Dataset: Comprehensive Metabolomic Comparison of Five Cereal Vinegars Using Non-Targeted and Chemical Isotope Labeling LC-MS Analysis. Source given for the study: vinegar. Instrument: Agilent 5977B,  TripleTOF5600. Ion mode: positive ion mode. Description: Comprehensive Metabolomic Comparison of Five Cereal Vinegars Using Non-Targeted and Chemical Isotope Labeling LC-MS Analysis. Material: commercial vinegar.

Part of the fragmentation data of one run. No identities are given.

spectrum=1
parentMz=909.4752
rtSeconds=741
m/z & rel. int. \\
72.083 & 3 \\
181.095 & 4 \\
183.147 & 4 \\
209.091 & 5 \\
211.143 & 11 \\
229.156 & 7 \\
231.168 & 21 \\
263.139 & 52 \\
280.166 & 9 \\
308.156 & 3 \\
324.227 & 16 \\
393.245 & 4 \\
421.242 & 4 \\
439.276 & 100 \\
453.210 & 2 \\
471.223 & 38 \\
909.467 & 28 \\

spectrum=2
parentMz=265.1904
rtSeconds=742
m/z & rel. int. \\
68.052 & 1 \\
69.071 & 1 \\
82.065 & 1 \\
94.065 & 2 \\
95.073 & 3 \\
108.080 & 1 \\
109.076 & 5 \\
110.095 & 4 \\
122.085 & 1 \\
135.090 & 14 \\
149.106 & 19 \\
150.114 & 14 \\
151.121 & 42 \\
163.121 & 2 \\
177.137 & 6 \\
205.082 & 2 \\
206.081 & 2 \\
221.200 & 1 \\
265.187 & 100 \\

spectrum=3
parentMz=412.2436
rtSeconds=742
m/z & rel. int. \\
55.058 & 10 \\
70.069 & 11 \\
72.082 & 88 \\
86.100 & 4 \\
99.045 & 8 \\
116.073 & 34 \\
146.059 & 2 \\
152.109 & 16 \\
170.117 & 75 \\
180.085 & 4 \\
180.116 & 4 \\
198.110 & 100 \\
215.140 & 53 \\
279.167 & 5 \\
297.171 & 33 \\
297.191 & 17 \\

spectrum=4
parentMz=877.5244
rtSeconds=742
m/z & rel. int. \\
72.083 & 2 \\
183.151 & 5 \\
211.142 & 10 \\
226.120 & 3 \\
229.157 & 7 \\
231.166 & 13 \\
263.145 & 5 \\
280.170 & 7 \\
324.217 & 4 \\
324.232 & 15 \\
326.206 & 2 \\
421.238 & 4 \\
424.222 & 2 \\
439.248 & 21 \\
439.283 & 100 \\
461.235 & 2 \\
493.191 & 2 \\
615.277 & 3 \\

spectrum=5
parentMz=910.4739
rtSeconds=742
m/z & rel. int. \\
72.082 & 4 \\
116.071 & 3 \\
120.081 & 2 \\
181.096 & 8 \\
183.149 & 7 \\
209.093 & 6 \\
211.145 & 15 \\
212.151 & 6 \\
229.156 & 11 \\
230.155 & 4 \\
231.170 & 24 \\
232.172 & 7 \\
263.140 & 63 \\
264.144 & 28 \\
280.163 & 7 \\
281.162 & 2 \\
308.154 & 4 \\
324.227 & 22 \\
325.228 & 12 \\
394.250 & 2 \\
421.222 & 2 \\
421.243 & 5 \\
422.258 & 2 \\
438.219 & 3 \\
439.256 & 29 \\
439.287 & 85 \\
440.158 & 3 \\
440.219 & 4 \\
440.292 & 100 \\
471.228 & 26 \\
472.226 & 38 \\
472.273 & 3 \\
493.190 & 3 \\
493.213 & 9 \\
493.237 & 3 \\
910.464 & 30 \\

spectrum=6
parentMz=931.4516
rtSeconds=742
m/z & rel. int. \\
346.137 & 4 \\
348.152 & 4 \\
396.159 & 2 \\
461.240 & 64 \\
493.205 & 100 \\
931.456 & 27 \\

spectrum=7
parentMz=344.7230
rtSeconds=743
m/z & rel. int. \\
70.068 & 42 \\
72.081 & 2 \\
74.059 & 5 \\
79.054 & 5 \\
81.034 & 30 \\
84.083 & 25 \\
86.097 & 57 \\
96.044 & 8 \\
101.028 & 3 \\
129.098 & 14 \\
129.107 & 10 \\
132.070 & 3 \\
137.046 & 10 \\
141.103 & 13 \\
182.122 & 6 \\
188.034 & 15 \\
200.124 & 12 \\
200.181 & 8 \\
210.123 & 12 \\
228.131 & 4 \\
263.140 & 100 \\
313.219 & 30 \\

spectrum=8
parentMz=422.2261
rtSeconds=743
m/z & rel. int. \\
86.090 & 4 \\
140.070 & 2 \\
162.095 & 3 \\
188.127 & 1 \\
238.100 & 9 \\
238.109 & 6 \\
242.098 & 5 \\
265.109 & 3 \\
305.181 & 5 \\
338.201 & 17 \\
351.199 & 22 \\
373.093 & 4 \\
422.225 & 100 \\

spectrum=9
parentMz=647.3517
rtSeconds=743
m/z & rel. int. \\
70.069 & 18 \\
72.081 & 9 \\
86.099 & 11 \\
156.074 & 8 \\
181.093 & 25 \\
209.092 & 12 \\
226.119 & 100 \\
227.119 & 17 \\
237.086 & 12 \\
280.157 & 20 \\
281.169 & 20 \\
309.161 & 4 \\
393.247 & 18 \\
394.257 & 70 \\
421.237 & 56 \\
421.254 & 19 \\
422.246 & 4 \\
422.262 & 12 \\
475.240 & 9 \\
516.185 & 23 \\
525.139 & 14 \\

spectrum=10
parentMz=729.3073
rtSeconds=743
m/z & rel. int. \\
70.068 & 8 \\
84.047 & 2 \\
102.055 & 4 \\
166.085 & 3 \\
181.096 & 8 \\
191.081 & 3 \\
209.092 & 7 \\
241.084 & 10 \\
259.093 & 11 \\
263.138 & 100 \\
292.122 & 5 \\
310.128 & 3 \\
338.136 & 15 \\
339.107 & 3 \\
356.144 & 3 \\
360.197 & 7 \\
439.190 & 3 \\
467.155 & 4 \\
467.181 & 11 \\
471.211 & 2 \\
521.208 & 3 \\
564.221 & 3 \\
711.303 & 7 \\
729.303 & 88 \\

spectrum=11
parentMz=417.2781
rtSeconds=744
m/z & rel. int. \\
72.084 & 39 \\
82.067 & 14 \\
86.100 & 71 \\
99.041 & 61 \\
112.115 & 89 \\
150.057 & 56 \\
158.114 & 39 \\
159.121 & 87 \\
170.063 & 20 \\
198.108 & 86 \\
224.093 & 23 \\
227.042 & 46 \\
242.104 & 24 \\
265.056 & 100 \\
285.118 & 26 \\
293.080 & 26 \\
297.125 & 53 \\
399.254 & 31 \\

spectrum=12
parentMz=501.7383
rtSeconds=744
m/z & rel. int. \\
86.095 & 19 \\
91.053 & 13 \\
110.070 & 24 \\
119.049 & 8 \\
136.075 & 25 \\
160.072 & 4 \\
192.103 & 26 \\
202.079 & 8 \\
217.137 & 14 \\
230.080 & 9 \\
237.120 & 14 \\
245.192 & 5 \\
247.109 & 12 \\
265.114 & 27 \\
267.116 & 5 \\
285.127 & 33 \\
335.153 & 11 \\
363.117 & 9 \\
369.689 & 3 \\
381.153 & 100 \\
382.139 & 9 \\
382.187 & 9 \\
501.738 & 42 \\

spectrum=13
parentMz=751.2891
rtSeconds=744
m/z & rel. int. \\
70.066 & 9 \\
231.066 & 27 \\
234.127 & 16 \\
263.136 & 41 \\
278.156 & 6 \\
326.098 & 18 \\
332.124 & 28 \\
360.119 & 14 \\
376.195 & 49 \\
376.230 & 5 \\
382.179 & 10 \\
412.231 & 5 \\
414.134 & 21 \\
461.152 & 16 \\
472.221 & 22 \\
481.226 & 6 \\
489.131 & 6 \\
489.153 & 14 \\
493.187 & 40 \\
493.211 & 6 \\
507.145 & 29 \\
604.176 & 25 \\
604.210 & 6 \\
604.248 & 100 \\

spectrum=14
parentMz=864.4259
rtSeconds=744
m/z & rel. int. \\
187.071 & 23 \\
199.071 & 6 \\
201.122 & 10 \\
244.131 & 41 \\
263.137 & 5 \\
263.150 & 20 \\
300.158 & 7 \\
394.176 & 4 \\
394.215 & 20 \\
395.161 & 23 \\
426.204 & 2 \\
462.232 & 13 \\
471.224 & 37 \\
480.223 & 9 \\
480.243 & 6 \\
493.196 & 11 \\
493.216 & 32 \\
494.181 & 7 \\
495.200 & 2 \\
495.224 & 11 \\
508.206 & 7 \\
508.230 & 31 \\
508.256 & 18 \\
612.275 & 10 \\
621.325 & 100 \\
714.258 & 11 \\

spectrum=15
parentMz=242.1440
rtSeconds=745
m/z & rel. int. \\
53.042 & 10 \\
57.076 & 3 \\
68.054 & 26 \\
69.036 & 3 \\
69.068 & 6 \\
77.038 & 12 \\
78.045 & 6 \\
79.060 & 13 \\
83.052 & 13 \\
84.055 & 10 \\
91.058 & 5 \\
94.075 & 3 \\
97.067 & 24 \\
105.068 & 15 \\
108.086 & 4 \\
115.053 & 11 \\
122.062 & 4 \\
122.105 & 16 \\
128.070 & 16 \\
129.058 & 24 \\
140.071 & 100 \\
144.075 & 13 \\
158.088 & 7 \\
196.137 & 59 \\

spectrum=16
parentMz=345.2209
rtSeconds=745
m/z & rel. int. \\
55.056 & 5 \\
70.066 & 51 \\
72.086 & 49 \\
79.058 & 13 \\
81.074 & 39 \\
84.047 & 7 \\
86.098 & 100 \\
105.068 & 7 \\
112.086 & 23 \\
129.094 & 24 \\
137.057 & 59 \\
145.098 & 9 \\
149.062 & 26 \\
158.117 & 9 \\
164.988 & 18 \\
168.102 & 19 \\
186.115 & 29 \\
228.146 & 11 \\
299.146 & 12 \\
327.148 & 26 \\
327.165 & 13 \\

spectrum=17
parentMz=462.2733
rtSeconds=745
m/z & rel. int. \\
70.063 & 5 \\
70.069 & 6 \\
86.096 & 5 \\
120.069 & 6 \\
164.061 & 7 \\
249.080 & 3 \\
252.141 & 7 \\
263.141 & 41 \\
264.141 & 14 \\
341.023 & 20 \\
349.122 & 8 \\
349.150 & 20 \\
349.162 & 21 \\
364.230 & 8 \\
365.232 & 27 \\
409.159 & 23 \\
462.275 & 100 \\

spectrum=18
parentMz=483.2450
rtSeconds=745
m/z & rel. int. \\
70.067 & 6 \\
84.047 & 6 \\
102.057 & 4 \\
146.115 & 2 \\
183.151 & 2 \\
233.131 & 2 \\
243.170 & 20 \\
347.137 & 2 \\
354.158 & 2 \\
372.187 & 7 \\
463.208 & 6 \\
483.251 & 100 \\

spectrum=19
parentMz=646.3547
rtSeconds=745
m/z & rel. int. \\
70.067 & 9 \\
72.084 & 9 \\
86.100 & 11 \\
169.137 & 3 \\
181.098 & 9 \\
185.172 & 2 \\
209.092 & 7 \\
226.120 & 100 \\
243.145 & 3 \\
280.158 & 26 \\
308.159 & 12 \\
325.171 & 3 \\
339.200 & 13 \\
385.251 & 2 \\
393.248 & 61 \\
421.248 & 45 \\
438.289 & 5 \\
509.202 & 3 \\
515.202 & 4 \\
518.297 & 9 \\
582.214 & 3 \\
646.363 & 37 \\

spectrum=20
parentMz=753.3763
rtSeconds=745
m/z & rel. int. \\
70.067 & 6 \\
84.043 & 1 \\
176.082 & 9 \\
183.106 & 2 \\
189.053 & 2 \\
221.109 & 7 \\
222.107 & 7 \\
227.102 & 3 \\
244.123 & 12 \\
244.137 & 3 \\
245.133 & 4 \\
249.102 & 22 \\
250.104 & 5 \\
250.119 & 4 \\
263.141 & 3 \\
300.145 & 1 \\
348.108 & 2 \\
362.180 & 9 \\
362.195 & 5 \\
363.190 & 5 \\
439.296 & 3 \\
471.224 & 4 \\
481.249 & 4 \\
493.198 & 9 \\
509.165 & 9 \\
509.259 & 3 \\
510.236 & 31 \\
606.246 & 6 \\
735.615 & 9 \\
736.434 & 7 \\
753.380 & 100 \\

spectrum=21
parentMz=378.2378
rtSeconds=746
m/z & rel. int. \\
55.057 & 6 \\
56.052 & 2 \\
69.072 & 6 \\
70.070 & 3 \\
72.083 & 37 \\
86.096 & 70 \\
120.080 & 14 \\
121.086 & 3 \\
157.168 & 4 \\
166.087 & 10 \\
184.122 & 10 \\
185.164 & 100 \\
213.158 & 34 \\
279.164 & 8 \\
279.177 & 9 \\
378.233 & 6 \\

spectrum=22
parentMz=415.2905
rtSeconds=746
m/z & rel. int. \\
55.059 & 7 \\
69.074 & 3 \\
70.068 & 10 \\
72.084 & 16 \\
86.098 & 46 \\
91.058 & 5 \\
132.099 & 22 \\
157.132 & 3 \\
185.126 & 7 \\
185.134 & 2 \\
185.163 & 100 \\
203.141 & 36 \\
213.159 & 34 \\
222.162 & 7 \\
255.119 & 8 \\
271.164 & 11 \\
280.126 & 5 \\
298.210 & 3 \\
301.075 & 3 \\
379.291 & 9 \\

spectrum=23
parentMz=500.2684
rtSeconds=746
m/z & rel. int. \\
60.051 & 2 \\
70.069 & 3 \\
86.098 & 36 \\
117.033 & 2 \\
145.065 & 5 \\
147.081 & 5 \\
155.113 & 14 \\
169.059 & 22 \\
173.133 & 17 \\
177.055 & 16 \\
201.126 & 11 \\
222.119 & 3 \\
228.094 & 8 \\
238.075 & 5 \\
245.187 & 10 \\
255.105 & 18 \\
305.164 & 5 \\
323.169 & 74 \\
341.182 & 100 \\
351.165 & 16 \\
369.167 & 23 \\
369.184 & 32 \\
482.127 & 7 \\
482.226 & 7 \\
482.253 & 10 \\
482.281 & 9 \\
500.263 & 33 \\

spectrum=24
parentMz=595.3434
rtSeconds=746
m/z & rel. int. \\
70.067 & 39 \\
72.083 & 6 \\
162.104 & 5 \\
169.130 & 75 \\
183.107 & 6 \\
189.121 & 34 \\
197.128 & 50 \\
225.124 & 22 \\
258.112 & 7 \\
262.075 & 9 \\
267.064 & 9 \\
268.200 & 16 \\
296.195 & 11 \\
296.209 & 16 \\
308.165 & 71 \\
352.127 & 8 \\
379.214 & 5 \\
379.237 & 66 \\
385.230 & 14 \\
385.244 & 52 \\
407.230 & 100 \\
407.251 & 7 \\
464.193 & 12 \\
478.260 & 12 \\
478.307 & 28 \\
506.248 & 3 \\
506.288 & 53 \\
506.317 & 38 \\
577.271 & 7 \\
577.294 & 3 \\
595.351 & 24 \\

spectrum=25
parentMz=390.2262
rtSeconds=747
m/z & rel. int. \\
60.047 & 1 \\
70.069 & 1 \\
73.045 & 3 \\
79.058 & 1 \\
84.084 & 3 \\
86.095 & 5 \\
98.974 & 3 \\
106.067 & 4 \\
121.062 & 4 \\
123.067 & 6 \\
134.061 & 7 \\
135.067 & 3 \\
136.075 & 24 \\
137.058 & 19 \\
148.073 & 2 \\
149.085 & 17 \\
150.093 & 9 \\
151.036 & 1 \\
166.085 & 16 \\
167.090 & 1 \\
167.098 & 3 \\
199.085 & 3 \\
206.148 & 1 \\
252.967 & 2 \\
268.003 & 3 \\
269.009 & 3 \\
269.109 & 1 \\
272.096 & 2 \\
282.110 & 2 \\
283.048 & 5 \\
293.086 & 5 \\
300.124 & 2 \\
336.132 & 4 \\
390.226 & 100 \\

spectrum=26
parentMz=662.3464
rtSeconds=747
m/z & rel. int. \\
70.073 & 3 \\
120.079 & 3 \\
129.103 & 2 \\
131.067 & 3 \\
217.126 & 25 \\
245.126 & 20 \\
302.149 & 23 \\
304.164 & 9 \\
373.213 & 8 \\
373.233 & 14 \\
379.167 & 4 \\
379.203 & 4 \\
389.168 & 5 \\
389.179 & 7 \\
401.217 & 16 \\
401.232 & 3 \\
409.210 & 4 \\
413.217 & 4 \\
470.229 & 3 \\
470.255 & 4 \\
474.723 & 3 \\
476.248 & 100 \\
556.177 & 3 \\
569.275 & 5 \\
569.302 & 10 \\
587.315 & 5 \\
645.357 & 3 \\
662.344 & 26 \\

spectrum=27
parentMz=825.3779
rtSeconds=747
m/z & rel. int. \\
102.062 & 3 \\
147.074 & 4 \\
181.097 & 5 \\
209.092 & 8 \\
213.121 & 7 \\
217.132 & 15 \\
240.094 & 10 \\
241.077 & 2 \\
245.129 & 7 \\
258.106 & 8 \\
263.138 & 3 \\
292.126 & 8 \\
337.139 & 2 \\
338.135 & 13 \\
355.156 & 16 \\
356.153 & 2 \\
360.188 & 15 \\
438.202 & 6 \\
466.193 & 48 \\
474.244 & 3 \\
488.251 & 3 \\
493.195 & 7 \\
502.231 & 5 \\
518.223 & 8 \\
563.217 & 5 \\
563.254 & 20 \\
568.248 & 3 \\
582.292 & 4 \\
613.269 & 4 \\
665.297 & 3 \\
682.324 & 40 \\
682.356 & 2 \\
693.281 & 5 \\
710.309 & 100 \\
789.331 & 3 \\
825.379 & 99 \\

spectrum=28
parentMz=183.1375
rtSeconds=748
m/z & rel. int. \\
51.026 & 6 \\
55.939 & 11 \\
56.943 & 100 \\
67.054 & 2 \\
67.931 & 5 \\
72.935 & 3 \\
77.036 & 18 \\
79.051 & 11 \\
80.973 & 5 \\
97.963 & 4 \\
100.933 & 12 \\
115.055 & 24 \\

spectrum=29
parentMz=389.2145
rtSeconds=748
m/z & rel. int. \\
73.049 & 7 \\
74.049 & 1 \\
112.049 & 1 \\
129.056 & 3 \\
162.091 & 3 \\
205.155 & 2 \\
208.109 & 7 \\
256.113 & 6 \\
266.007 & 6 \\
267.988 & 9 \\
268.001 & 12 \\
356.071 & 21 \\
371.196 & 2 \\
389.213 & 100 \\

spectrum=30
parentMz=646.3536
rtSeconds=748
m/z & rel. int. \\
70.068 & 10 \\
70.075 & 3 \\
72.082 & 15 \\
86.100 & 17 \\
181.100 & 12 \\
209.090 & 8 \\
226.120 & 100 \\
280.162 & 27 \\
280.182 & 7 \\
308.159 & 20 \\
320.161 & 19 \\
325.179 & 6 \\
339.206 & 14 \\
393.246 & 51 \\
393.265 & 30 \\
421.248 & 77 \\
421.272 & 7 \\
490.320 & 19 \\
515.146 & 2 \\
518.301 & 10 \\
554.242 & 10 \\
590.762 & 3 \\

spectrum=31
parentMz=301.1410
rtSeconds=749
m/z & rel. int. \\
69.071 & 5 \\
70.063 & 3 \\
84.083 & 32 \\
86.100 & 3 \\
93.072 & 6 \\
117.066 & 7 \\
136.008 & 18 \\
157.100 & 4 \\
166.123 & 12 \\
181.065 & 29 \\
208.166 & 39 \\
237.190 & 100 \\
255.195 & 5 \\
255.214 & 29 \\
285.049 & 15 \\
301.139 & 32 \\

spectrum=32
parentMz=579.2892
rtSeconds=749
m/z & rel. int. \\
70.066 & 24 \\
72.079 & 13 \\
155.091 & 9 \\
166.087 & 16 \\
181.106 & 15 \\
207.126 & 16 \\
208.105 & 16 \\
209.090 & 17 \\
226.119 & 54 \\
235.119 & 100 \\
252.145 & 10 \\
263.136 & 44 \\
266.122 & 28 \\
271.058 & 26 \\
294.135 & 8 \\
301.152 & 8 \\
345.176 & 18 \\
363.176 & 61 \\
367.106 & 12 \\
373.183 & 36 \\
382.120 & 9 \\
391.193 & 19 \\
391.211 & 12 \\
417.197 & 20 \\
422.209 & 7 \\
422.238 & 26 \\
425.690 & 31 \\
425.713 & 71 \\
460.208 & 18 \\
474.214 & 8 \\
477.255 & 8 \\
493.221 & 29 \\
533.276 & 28 \\
553.200 & 8 \\
561.241 & 11 \\
571.263 & 9 \\

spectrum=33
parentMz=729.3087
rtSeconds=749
m/z & rel. int. \\
70.067 & 5 \\
167.120 & 3 \\
217.130 & 2 \\
227.099 & 10 \\
241.088 & 3 \\
263.138 & 31 \\
314.185 & 6 \\
360.191 & 100 \\
370.126 & 4 \\
403.165 & 3 \\
449.160 & 3 \\
467.179 & 6 \\
489.223 & 5 \\
564.228 & 2 \\
683.276 & 3 \\
711.273 & 7 \\
711.309 & 2 \\
711.339 & 3 \\
729.300 & 26 \\

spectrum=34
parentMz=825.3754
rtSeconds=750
m/z & rel. int. \\
70.066 & 5 \\
129.067 & 3 \\
147.078 & 4 \\
181.097 & 7 \\
209.093 & 10 \\
213.118 & 9 \\
217.134 & 10 \\
240.098 & 11 \\
244.136 & 3 \\
245.131 & 7 \\
258.108 & 6 \\
292.137 & 5 \\
337.167 & 3 \\
338.137 & 9 \\
355.164 & 18 \\
360.190 & 12 \\
438.196 & 5 \\
438.215 & 2 \\
448.170 & 5 \\
466.194 & 45 \\
468.223 & 5 \\
470.241 & 5 \\
493.220 & 3 \\
518.231 & 4 \\
535.246 & 4 \\
563.205 & 3 \\
563.248 & 21 \\
582.281 & 3 \\
617.317 & 5 \\
665.285 & 5 \\
665.300 & 2 \\
682.291 & 18 \\
682.332 & 17 \\
696.263 & 3 \\
710.316 & 100 \\
825.380 & 91 \\

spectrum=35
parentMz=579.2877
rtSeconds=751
m/z & rel. int. \\
70.067 & 40 \\
72.079 & 5 \\
72.086 & 10 \\
110.074 & 17 \\
120.083 & 10 \\
136.065 & 9 \\
155.092 & 9 \\
158.065 & 7 \\
181.097 & 35 \\
191.086 & 13 \\
198.135 & 8 \\
209.092 & 8 \\
226.116 & 65 \\
235.117 & 100 \\
248.114 & 9 \\
263.143 & 45 \\
266.126 & 14 \\
325.179 & 10 \\
341.070 & 14 \\
363.167 & 39 \\
363.188 & 28 \\
373.198 & 11 \\
391.202 & 11 \\
417.198 & 24 \\
424.371 & 19 \\
425.712 & 40 \\
425.728 & 44 \\
460.225 & 18 \\
474.201 & 16 \\
477.263 & 30 \\
491.233 & 33 \\
533.277 & 21 \\
553.254 & 13 \\
561.163 & 13 \\
561.308 & 33 \\
579.293 & 64 \\

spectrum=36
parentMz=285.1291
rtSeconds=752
m/z & rel. int. \\
51.029 & 5 \\
77.040 & 7 \\
79.051 & 3 \\
103.058 & 8 \\
105.029 & 16 \\
137.109 & 45 \\
149.102 & 19 \\
152.064 & 28 \\
153.071 & 26 \\
154.072 & 14 \\
163.059 & 10 \\
165.066 & 90 \\
165.074 & 15 \\
181.062 & 39 \\
182.072 & 52 \\
193.063 & 21 \\
210.068 & 78 \\
221.040 & 17 \\
221.057 & 23 \\
221.065 & 11 \\
222.072 & 23 \\
225.075 & 11 \\
225.090 & 52 \\
238.051 & 41 \\
253.081 & 73 \\
285.132 & 100 \\

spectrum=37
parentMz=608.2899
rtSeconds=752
m/z & rel. int. \\
70.067 & 12 \\
72.080 & 2 \\
132.064 & 3 \\
185.053 & 7 \\
219.099 & 4 \\
229.083 & 20 \\
247.104 & 3 \\
263.139 & 100 \\
263.171 & 3 \\
300.164 & 3 \\
328.149 & 8 \\
346.161 & 2 \\
362.189 & 4 \\
362.203 & 2 \\

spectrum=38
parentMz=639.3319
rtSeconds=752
m/z & rel. int. \\
70.071 & 4 \\
86.097 & 23 \\
116.073 & 4 \\
199.179 & 5 \\
209.095 & 2 \\
215.139 & 4 \\
227.102 & 26 \\
243.132 & 29 \\
245.111 & 4 \\
254.146 & 8 \\
282.147 & 6 \\
367.234 & 57 \\
376.187 & 3 \\
395.228 & 59 \\
524.268 & 100 \\
621.234 & 2 \\
639.336 & 12 \\

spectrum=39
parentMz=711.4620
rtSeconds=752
m/z & rel. int. \\
86.098 & 12 \\
181.091 & 2 \\
199.181 & 72 \\
213.122 & 4 \\
226.122 & 2 \\
227.175 & 72 \\
245.127 & 3 \\
245.188 & 6 \\
358.268 & 100 \\
380.244 & 10 \\
596.272 & 4 \\
598.297 & 2 \\
675.196 & 3 \\
693.338 & 2 \\
711.459 & 2 \\

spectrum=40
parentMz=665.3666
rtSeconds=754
m/z & rel. int. \\
70.067 & 7 \\
156.079 & 10 \\
169.134 & 27 \\
170.138 & 17 \\
197.127 & 15 \\
212.102 & 13 \\
226.115 & 20 \\
235.129 & 10 \\
240.097 & 11 \\
253.128 & 14 \\
309.152 & 7 \\
311.214 & 11 \\
337.151 & 15 \\
338.149 & 8 \\
342.186 & 7 \\
353.162 & 13 \\
408.219 & 7 \\
409.102 & 10 \\
409.222 & 17 \\
422.229 & 7 \\
436.221 & 37 \\
437.214 & 75 \\
495.773 & 9 \\
495.791 & 7 \\
496.263 & 7 \\
522.317 & 10 \\
549.272 & 8 \\
549.318 & 9 \\
550.303 & 100 \\
607.359 & 7 \\
610.366 & 15 \\
621.249 & 48 \\
621.276 & 13 \\
621.301 & 16 \\
647.212 & 13 \\
665.365 & 48 \\
